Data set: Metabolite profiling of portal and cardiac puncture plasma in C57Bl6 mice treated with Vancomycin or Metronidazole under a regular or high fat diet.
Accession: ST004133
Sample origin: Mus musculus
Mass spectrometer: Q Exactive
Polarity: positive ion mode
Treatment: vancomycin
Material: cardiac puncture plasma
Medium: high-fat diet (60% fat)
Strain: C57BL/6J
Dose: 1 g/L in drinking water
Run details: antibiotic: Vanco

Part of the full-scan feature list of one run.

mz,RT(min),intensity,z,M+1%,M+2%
406.313,1.80,5.4e5,-,-,-
254.137,1.80,4.6e5,-,-,-
143.106,1.80,4.0e5,-,-,-
476.281,1.80,4.0e5,-,-,-
409.180,1.80,2.9e5,-,-,-
336.199,1.80,2.7e5,-,-,-
298.199,1.80,1.8e5,-,-,-
387.199,1.80,1.3e6,1,20,-
419.225,1.80,6.3e5,-,-,-
376.194,1.80,5.7e5,-,-,-
313.139,1.80,4.8e5,-,-,-
218.116,1.80,2.7e5,-,-,-
711.364,1.80,2.6e5,-,-,-
121.100,1.80,1.8e5,-,-,-
401.214,1.81,2.2e6,1,19,-
383.237,1.81,2.0e6,1,24,-
239.162,1.81,2.0e6,1,16,-
269.126,1.81,1.6e6,1,23,-
441.207,1.81,8.1e5,-,-,-
329.193,1.81,6.4e5,-,-,-
311.181,1.81,4.2e5,-,-,-
375.152,1.81,3.9e5,-,-,-
370.105,1.81,3.5e5,-,-,-
298.134,1.81,3.5e5,-,-,-
355.146,1.81,2.3e5,-,-,-
160.158,1.81,2.1e5,-,-,-
268.153,1.81,1.8e5,-,-,-
225.147,1.81,7.3e5,-,-,-
221.152,1.81,6.5e5,-,-,-
281.172,1.81,5.3e5,-,-,-
405.209,1.81,4.2e5,-,-,-
369.222,1.81,3.3e5,-,-,-
415.246,1.81,3.2e5,-,-,-
359.240,1.81,3.2e5,-,-,-
322.183,1.81,3.1e5,-,-,-
83.617,1.81,2.9e5,-,-,-
524.501,1.81,2.6e5,-,-,-
381.214,1.81,2.5e5,-,-,-
262.199,1.81,2.4e5,-,-,-
196.125,1.81,1.9e5,-,-,-
422.235,1.82,1.5e6,-,-,-
278.194,1.82,1.1e6,-,-,-
239.126,1.82,9.7e5,1,23,-
256.153,1.82,8.5e5,-,-,-
453.164,1.82,8.0e5,-,-,-
163.074,1.82,6.9e5,-,-,-
175.095,1.82,4.9e5,-,-,-
146.059,1.82,2.9e5,-,-,-
508.308,1.82,2.1e5,-,-,-
301.116,1.82,1.9e5,-,-,-
347.240,1.82,2.4e6,1,22,-
283.150,1.82,1.0e6,-,-,-
157.085,1.82,9.5e5,-,-,-
120.088,1.82,9.5e5,-,-,-
223.131,1.82,8.7e5,-,-,-
218.137,1.82,7.0e5,-,-,-
109.101,1.82,5.2e5,-,-,-
131.533,1.82,3.0e5,-,-,-
254.210,1.82,2.8e5,-,-,-
111.080,1.82,2.5e5,-,-,-
111.019,1.82,2.1e5,-,-,-
89.059,1.82,1.9e5,-,-,-
227.163,1.82,6.6e5,-,-,-
267.157,1.82,5.7e5,-,-,-
260.184,1.82,5.2e5,-,-,-
285.092,1.83,8.7e5,-,-,-
191.142,1.83,3.6e5,-,-,-
256.225,1.83,2.7e5,-,-,-
163.147,1.83,2.2e5,-,-,-
277.105,1.83,1.9e5,-,-,-
461.271,1.83,2.3e6,1,22,-
245.173,1.83,1.3e6,1,7,-
208.168,1.83,1.0e6,-,-,-
373.183,1.83,9.2e5,-,-,-
209.152,1.83,8.7e5,-,-,-
248.184,1.83,4.4e5,-,-,-
427.191,1.83,3.5e5,-,-,-
233.130,1.83,2.5e5,-,-,-
237.183,1.83,2.3e5,-,-,-
202.142,1.83,2.0e5,-,-,-
258.132,1.83,1.8e5,-,-,-
408.220,1.84,9.5e5,-,-,-
209.176,1.84,4.0e5,-,-,-
193.121,1.84,3.2e5,-,-,-
211.168,1.84,3.1e5,-,-,-
522.220,1.84,2.4e5,-,-,-
123.116,1.84,2.2e5,-,-,-
199.192,1.84,2.0e5,-,-,-
136.021,1.84,1.8e5,-,-,-
350.251,1.84,2.1e6,1,25,-
198.184,1.84,1.2e6,1,13,-
211.132,1.84,1.0e6,-,-,-
286.163,1.84,6.7e5,-,-,-
425.250,1.84,3.5e5,-,-,-
173.131,1.84,3.4e5,-,-,-
423.238,1.84,3.2e5,-,-,-
90.014,1.84,2.7e5,-,-,-
285.121,1.84,2.5e5,-,-,-
193.158,1.84,2.4e5,-,-,-
78.802,1.84,2.2e5,-,-,-
302.194,1.84,2.1e5,-,-,-
547.344,1.84,2.1e5,-,-,-
117.069,1.84,2.0e5,-,-,-
264.179,1.85,2.3e6,1,13,-
378.282,1.85,1.6e6,1,21,-
231.157,1.85,1.6e6,1,12,-
313.198,1.85,1.2e6,1,20,48
404.215,1.85,7.3e5,-,-,-
611.245,1.85,7.0e5,1,61,-
331.209,1.85,6.1e5,-,-,-
529.334,1.85,3.7e5,-,-,-
265.141,1.85,2.9e5,-,-,-
207.100,1.85,2.5e5,-,-,-
394.223,1.85,2.3e5,-,-,-
243.058,1.85,1.9e5,-,-,-
209.171,1.85,1.8e5,-,-,-
295.149,1.85,1.3e6,1,18,-
288.178,1.85,5.6e5,-,-,-
480.277,1.85,3.2e5,-,-,-
494.189,1.85,3.1e5,-,-,-
556.525,1.85,3.0e5,1,30,-
420.220,1.85,2.3e5,-,-,-
413.175,1.85,2.2e5,-,-,-
133.100,1.85,2.1e5,-,-,-
364.266,1.86,5.4e5,-,-,-
317.193,1.86,4.9e5,-,-,-
270.168,1.86,3.5e5,-,-,-
430.249,1.86,2.9e5,-,-,-
542.247,1.86,2.7e5,-,-,-
272.220,1.86,2.7e5,-,-,-
143.069,1.86,2.6e5,-,-,-
299.136,1.86,2.6e5,-,-,-
286.983,1.86,2.5e5,-,-,-
212.135,1.86,2.2e5,-,-,-
277.141,1.86,2.1e5,-,-,-
196.125,1.86,1.9e5,-,-,-
478.194,1.86,2.4e6,1,32,-
188.127,1.86,1.6e6,-,-,-
197.116,1.86,1.1e6,1,8,-
299.183,1.86,9.6e5,1,21,-
394.204,1.86,5.8e5,-,-,-
359.167,1.86,5.2e5,-,-,-
361.219,1.86,4.0e5,-,-,-
645.286,1.86,2.3e5,-,-,-
429.282,1.86,2.0e5,-,-,-
231.148,1.86,2.0e5,-,-,-
144.981,1.86,5.6e5,-,-,-
214.150,1.86,4.7e5,-,-,-
179.106,1.86,4.6e5,-,-,-
146.979,1.86,4.2e5,-,-,-
157.121,1.86,3.5e5,-,-,-
480.210,1.86,3.0e5,-,-,-
392.370,1.86,2.5e5,-,-,-
361.328,1.86,2.1e5,-,-,-
336.235,1.87,2.1e6,1,18,-
341.191,1.87,1.2e6,1,27,-
242.137,1.87,8.5e5,-,-,-
242.145,1.87,8.2e5,-,-,-
378.355,1.87,6.1e5,-,-,-
243.194,1.87,5.8e5,-,-,-
151.111,1.87,3.9e5,-,-,-
380.188,1.87,3.2e5,-,-,-
249.147,1.87,2.5e5,-,-,-
192.137,1.87,9.3e5,-,-,-
255.119,1.87,6.4e5,-,-,-
129.054,1.87,4.3e5,-,-,-
345.152,1.87,3.3e5,-,-,-
431.312,1.87,2.7e5,-,-,-
279.017,1.88,2.8e6,-,-,-
304.209,1.88,1.3e6,1,16,-
310.059,1.88,8.1e5,-,-,-
347.313,1.88,3.9e5,-,-,-
139.111,1.88,3.5e5,-,-,-
111.043,1.88,3.5e5,-,-,-
356.130,1.88,2.5e5,-,-,-
217.142,1.88,2.1e5,-,-,-
265.998,1.88,1.9e5,-,-,-
374.140,1.88,1.7e6,1,18,-
364.339,1.88,1.0e6,1,26,-
190.106,1.88,9.2e5,-,-,-
250.163,1.88,4.9e5,-,-,-
214.106,1.88,3.3e5,-,-,-
205.121,1.88,2.5e5,-,-,-
155.106,1.89,1.0e6,-,-,-
350.324,1.89,8.3e5,1,27,92
191.163,1.89,6.2e5,-,-,-
282.028,1.89,6.0e5,-,-,-
501.302,1.89,4.7e5,1,43,-
127.075,1.89,4.5e5,-,-,-
237.991,1.89,3.9e5,-,-,-
323.083,1.89,3.2e5,-,-,-
109.064,1.89,2.8e5,-,-,-
223.975,1.89,2.8e5,-,-,-
343.126,1.89,2.7e5,-,-,-
273.086,1.89,2.6e5,-,-,-
129.090,1.89,2.6e5,-,-,-
483.292,1.89,2.5e5,-,-,-
214.215,1.89,2.1e5,-,-,-
359.157,1.89,2.1e5,-,-,-
448.184,1.89,2.1e5,-,-,-
